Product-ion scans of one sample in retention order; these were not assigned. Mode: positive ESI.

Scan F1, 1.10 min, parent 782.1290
143.074 (2), 144.082 (100), 145.084 (10), 161.107 (17), 622.028 (18)

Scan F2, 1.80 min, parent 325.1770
91.053 (5), 107.064 (7), 134.025 (6), 162.016 (12), 186.092 (6), 189.103 (13), 190.014 (7), 207.113 (100), 208.116 (14), 216.077 (6), 233.013 (15), 247.031 (5), 261.011 (7), 325.177 (71)

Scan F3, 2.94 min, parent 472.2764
72.082 (54), 84.081 (50), 86.098 (45), 110.072 (66), 120.081 (47), 129.103 (100), 130.088 (32), 136.077 (40), 137.059 (31), 215.145 (30), 280.121 (32), 313.118 (30), 455.251 (31), 457.161 (32)

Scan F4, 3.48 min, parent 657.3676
180.104 (5), 185.130 (5), 201.124 (5), 215.139 (4), 301.126 (4), 303.165 (5), 390.187 (4), 408.197 (4), 430.182 (6), 486.150 (4), 654.340 (9), 655.301 (4), 655.340 (5), 657.367 (100)

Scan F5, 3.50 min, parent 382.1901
86.095 (4), 87.044 (4), 124.075 (6), 180.103 (43), 181.108 (6), 260.124 (4), 287.148 (4), 303.171 (4), 305.156 (5), 347.173 (5), 375.204 (5), 379.684 (8), 380.178 (4), 382.189 (100)

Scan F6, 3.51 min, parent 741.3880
741.388 (100)

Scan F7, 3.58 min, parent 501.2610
89.060 (4), 133.087 (3), 180.103 (2), 217.104 (3), 233.072 (3), 261.134 (3), 305.158 (3), 349.188 (3), 393.213 (4), 476.240 (4), 498.251 (25), 498.753 (13), 499.256 (7), 501.260 (100)

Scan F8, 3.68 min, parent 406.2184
117.069 (5), 147.081 (5), 148.089 (60), 168.105 (6), 172.005 (6), 180.105 (5), 192.103 (13), 200.039 (64), 201.041 (8), 228.070 (100), 229.075 (5), 271.111 (15), 281.147 (5), 282.135 (17)

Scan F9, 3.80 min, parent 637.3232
343.167 (42), 344.174 (100), 345.177 (23), 346.180 (2), 468.250 (3), 469.258 (18), 470.263 (7), 512.240 (14), 513.241 (5), 633.838 (8), 634.341 (8), 634.843 (2), 637.323 (43)

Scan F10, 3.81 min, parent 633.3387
133.087 (2), 343.166 (44), 344.174 (100), 345.177 (11), 469.258 (19), 470.260 (3), 510.225 (3), 512.240 (14), 513.243 (3), 630.330 (5), 630.830 (4), 631.328 (2), 633.338 (55)

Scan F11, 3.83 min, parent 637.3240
133.087 (3), 343.167 (30), 344.174 (80), 345.177 (17), 469.257 (14), 470.262 (5), 510.223 (4), 512.240 (11), 633.336 (5), 633.839 (100), 634.341 (73), 634.843 (23), 635.343 (6), 637.323 (28)

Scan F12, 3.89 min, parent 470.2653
110.073 (7), 124.077 (4), 126.093 (8), 152.072 (4), 156.079 (6), 166.087 (16), 167.090 (4), 180.102 (11), 285.163 (10), 344.173 (17), 345.182 (100), 346.185 (27), 468.306 (9), 470.266 (40)

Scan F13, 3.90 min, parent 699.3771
89.060 (3), 133.087 (3), 177.113 (1), 305.159 (1), 349.183 (2), 393.211 (2), 437.235 (3), 481.261 (2), 525.287 (2), 696.368 (8), 696.870 (6), 697.369 (5), 697.871 (2), 699.377 (100)

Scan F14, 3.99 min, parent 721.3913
89.060 (2), 133.087 (4), 177.113 (2), 393.209 (1), 437.237 (2), 472.209 (2), 473.216 (3), 481.261 (2), 525.288 (1), 718.383 (8), 718.885 (7), 719.384 (3), 719.888 (1), 721.390 (100)

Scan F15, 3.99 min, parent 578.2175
84.082 (26), 156.013 (17), 200.145 (14), 216.138 (7), 248.129 (6), 295.130 (8), 334.129 (9), 387.192 (8), 388.199 (6), 403.187 (12), 404.195 (100), 405.199 (30), 421.197 (16), 560.206 (8)

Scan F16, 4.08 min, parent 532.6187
89.061 (12), 133.086 (25), 180.102 (35), 305.153 (13), 325.151 (12), 343.170 (19), 349.188 (21), 393.211 (17), 437.233 (28), 481.262 (26), 516.275 (27), 525.291 (23), 530.610 (30), 532.614 (100)

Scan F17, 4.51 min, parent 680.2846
113.060 (16), 156.012 (16), 192.103 (100), 194.117 (21), 266.103 (36), 288.056 (19), 301.157 (23), 303.174 (20), 317.187 (31), 319.204 (15), 343.166 (17), 389.172 (22), 392.202 (22), 524.240 (32)

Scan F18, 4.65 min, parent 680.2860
192.104 (69), 194.119 (57), 204.102 (23), 220.100 (16), 266.104 (100), 267.108 (11), 301.154 (17), 303.174 (28), 317.189 (17), 319.204 (43), 343.169 (13), 389.172 (14), 391.186 (23), 506.230 (14)

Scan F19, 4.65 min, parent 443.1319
95.051 (7), 124.076 (9), 126.091 (12), 133.103 (10), 145.064 (7), 166.085 (8), 277.161 (10), 293.083 (11), 299.067 (9), 305.153 (9), 316.157 (7), 323.089 (7), 389.210 (7), 443.136 (100)

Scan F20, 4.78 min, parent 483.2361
121.099 (4), 131.085 (4), 145.104 (5), 148.114 (4), 150.091 (12), 162.114 (9), 166.089 (5), 168.100 (5), 180.102 (6), 184.075 (8), 197.132 (4), 301.155 (5), 481.271 (9), 483.235 (100)

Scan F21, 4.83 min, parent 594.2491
180.103 (34), 297.179 (22), 301.073 (23), 310.123 (32), 311.131 (21), 324.140 (100), 325.143 (45), 343.168 (70), 344.173 (46), 345.182 (28), 452.185 (29), 454.204 (37), 466.234 (37), 573.239 (23)

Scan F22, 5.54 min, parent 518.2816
395.224 (25), 411.220 (18), 413.238 (65), 429.231 (89), 430.237 (27), 431.247 (59), 432.253 (29), 447.243 (100), 448.251 (20), 449.256 (49), 450.259 (18), 465.253 (53), 466.258 (15), 467.269 (32)

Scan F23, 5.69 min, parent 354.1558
98.007 (49), 121.099 (5), 140.054 (100), 141.058 (6), 142.049 (7), 157.104 (5), 171.096 (23), 188.052 (7), 197.075 (15), 199.148 (5), 215.180 (5), 252.177 (21), 253.181 (5), 270.126 (6)

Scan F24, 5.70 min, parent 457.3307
95.087 (5), 133.102 (6), 149.097 (5), 161.131 (5), 165.088 (8), 173.132 (5), 211.147 (3), 251.181 (4), 287.201 (4), 413.261 (4), 455.309 (12), 457.330 (100)

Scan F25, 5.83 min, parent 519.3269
149.098 (5), 195.118 (5), 252.269 (7), 264.270 (12), 431.247 (31), 449.258 (19), 483.337 (5), 487.376 (20), 488.379 (6), 501.317 (5), 516.364 (7), 517.314 (32), 517.386 (100), 519.331 (88)

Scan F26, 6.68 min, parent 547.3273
156.013 (3), 180.103 (21), 229.170 (3), 241.099 (3), 255.149 (4), 257.166 (100), 258.170 (19), 289.184 (3), 297.164 (3), 303.173 (5), 422.246 (13), 423.256 (3)

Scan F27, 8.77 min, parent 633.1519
223.066 (1), 226.063 (1), 268.998 (2), 281.050 (1), 299.065 (2), 329.248 (2), 355.067 (2), 356.075 (1), 357.070 (4), 358.069 (2), 373.100 (2), 374.094 (1), 630.481 (1), 633.150 (100)

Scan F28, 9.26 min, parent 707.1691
142.938 (1), 164.922 (2), 225.061 (2), 299.060 (1), 341.019 (1), 355.073 (2), 356.068 (2), 357.070 (4), 372.102 (1), 401.299 (2), 427.317 (7), 707.168 (100)

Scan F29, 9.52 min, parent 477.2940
147.118 (17), 184.889 (9), 251.049 (9), 253.043 (100), 254.046 (12), 307.113 (5), 309.106 (51), 310.111 (18), 363.172 (8), 365.168 (31), 366.168 (14), 415.315 (6), 475.424 (4)

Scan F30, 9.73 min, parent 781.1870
223.064 (3), 281.050 (2), 283.048 (3), 299.061 (2), 300.060 (3), 355.069 (4), 356.071 (4), 357.068 (7), 360.027 (2), 371.098 (4), 373.103 (2), 429.091 (3), 431.090 (2), 781.186 (100)

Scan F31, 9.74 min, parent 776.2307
223.063 (25), 266.999 (19), 281.052 (21), 285.009 (14), 299.063 (19), 300.064 (15), 341.019 (17), 355.072 (100), 356.070 (38), 357.069 (24), 359.027 (26), 371.101 (22), 372.099 (11), 429.089 (12)

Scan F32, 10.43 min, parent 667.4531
158.967 (11), 200.956 (13), 216.920 (9), 218.927 (8), 226.950 (11), 342.779 (6), 496.265 (7), 667.456 (100)

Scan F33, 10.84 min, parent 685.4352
685.303 (1), 685.436 (100)

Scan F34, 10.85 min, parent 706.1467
216.924 (5), 439.208 (10), 495.266 (41), 496.278 (17), 551.328 (40), 552.332 (23), 607.394 (49), 608.385 (12), 663.456 (50), 664.457 (24), 702.511 (11), 703.520 (7), 706.143 (100)

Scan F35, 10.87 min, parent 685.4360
685.436 (100)

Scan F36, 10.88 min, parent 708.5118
439.204 (17), 495.267 (67), 496.269 (24), 551.326 (73), 552.333 (28), 553.335 (9), 607.392 (86), 608.395 (28), 609.402 (11), 663.454 (61), 664.456 (26), 706.150 (87), 706.482 (100), 706.815 (88)

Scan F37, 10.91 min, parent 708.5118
90.979 (5), 216.924 (7), 226.953 (7), 439.219 (5), 495.271 (17), 551.328 (17), 552.330 (10), 607.395 (18), 608.385 (9), 663.455 (15), 664.445 (5), 706.149 (87), 706.482 (100), 706.817 (69)

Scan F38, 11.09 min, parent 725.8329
90.978 (5), 158.965 (13), 216.923 (29), 218.922 (7), 226.950 (14), 352.897 (7), 685.436 (71), 686.436 (24), 687.446 (5), 725.830 (100)

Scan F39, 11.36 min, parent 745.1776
158.965 (4), 184.891 (4), 226.952 (6), 341.419 (4), 559.507 (6), 677.584 (4), 703.526 (9), 704.530 (4), 745.175 (100)

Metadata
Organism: Homo sapiens
Acquired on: maXis
Preparation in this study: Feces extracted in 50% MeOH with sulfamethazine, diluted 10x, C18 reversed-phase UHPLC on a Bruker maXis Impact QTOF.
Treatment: no buffer
Clinical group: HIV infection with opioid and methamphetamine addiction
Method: C18 RP-UHPLC, Bruker maXis Impact
Material: feces
Extract: 50% methanol
Dataset: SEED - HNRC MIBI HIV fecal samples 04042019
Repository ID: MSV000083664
